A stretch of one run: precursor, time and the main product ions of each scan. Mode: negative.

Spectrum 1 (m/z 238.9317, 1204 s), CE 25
102.9556: 999 | 131.1501: 151 | 133.8610: 129 | 134.8939: 127 | 144.8942: 169 | 148.9094: 143 | 151.1123: 193 | 153.1448: 128
164.8945: 290 | 170.1064: 128 | 195.1017: 271 | 195.1383: 836 | 206.9425: 508 | 208.2547: 139 | 223.0285: 172

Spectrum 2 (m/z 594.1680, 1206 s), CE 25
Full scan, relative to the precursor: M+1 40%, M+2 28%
102.8965: 399 | 110.9349: 334 | 220.8534: 378 | 228.1843: 999 | 247.0083: 360 | 261.8918: 646 | 301.2173: 728 | 456.1342: 699
577.8192: 408

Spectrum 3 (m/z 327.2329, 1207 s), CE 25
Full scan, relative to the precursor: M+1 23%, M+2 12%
75.0076: 564 | 90.0012: 277 | 125.0445: 321 | 283.2432: 999 | 287.9073: 332 | 301.2217: 392

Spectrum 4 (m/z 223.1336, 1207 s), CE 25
146.8972: 358 | 161.8841: 445 | 162.8926: 999 | 163.0017: 100 | 164.8354: 73 | 176.8359: 314 | 178.9126: 75 | 179.0701: 121
179.1069: 237 | 181.1222: 168 | 190.8878: 565 | 223.1338: 582

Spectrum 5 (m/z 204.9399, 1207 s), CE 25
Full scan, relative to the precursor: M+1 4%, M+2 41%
113.0232: 203 | 115.9201: 43 | 131.0338: 98 | 161.0226: 56 | 161.0358: 54 | 161.0599: 74 | 162.8926: 999 | 204.9398: 684

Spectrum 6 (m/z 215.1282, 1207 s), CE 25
182.8595: 999 | 215.1276: 700

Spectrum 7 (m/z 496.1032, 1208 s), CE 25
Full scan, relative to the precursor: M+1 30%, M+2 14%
150.0261: 173 | 174.9947: 145 | 222.8493: 241 | 224.8484: 160 | 301.2276: 243 | 315.3737: 223 | 458.1289: 999 | 460.1276: 721
496.1055: 820

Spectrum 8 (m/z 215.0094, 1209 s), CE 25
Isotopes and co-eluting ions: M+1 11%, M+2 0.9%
182.8595: 15 | 215.0093: 999

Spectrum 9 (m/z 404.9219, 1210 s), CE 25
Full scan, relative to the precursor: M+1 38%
199.1516: 332 | 202.9283: 999 | 308.9100: 389 | 359.0638: 556

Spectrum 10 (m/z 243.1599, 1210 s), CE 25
110.0234: 121 | 162.8386: 212 | 174.9547: 172 | 199.8503: 87 | 200.0556: 105 | 225.1485: 251 | 243.1594: 999

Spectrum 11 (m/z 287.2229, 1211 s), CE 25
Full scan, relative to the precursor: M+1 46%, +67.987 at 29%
92.9269: 237 | 99.9237: 96 | 110.9400: 92 | 167.8830: 88 | 168.0532: 84 | 232.8307: 91 | 287.2220: 999

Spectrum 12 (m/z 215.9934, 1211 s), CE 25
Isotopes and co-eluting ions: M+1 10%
125.8724: 10 | 144.0085: 24 | 157.8629: 10 | 215.9934: 999

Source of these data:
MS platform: Thermo Q Exactive Plus Orbitrap
Preparation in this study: Liver lipids extracted by MTBE/methanol/water, dried under nitrogen; reversed-phase C18 UPLC; Q Exactive Plus, positive and negative ESI, MS1 200-1800, HCD MS2; LipidSearch identification.
Study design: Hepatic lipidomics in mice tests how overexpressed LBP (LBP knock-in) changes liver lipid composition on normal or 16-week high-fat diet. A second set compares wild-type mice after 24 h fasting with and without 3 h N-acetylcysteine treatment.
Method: negative mode, reversed phase C18
Run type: pooled QC
Sample: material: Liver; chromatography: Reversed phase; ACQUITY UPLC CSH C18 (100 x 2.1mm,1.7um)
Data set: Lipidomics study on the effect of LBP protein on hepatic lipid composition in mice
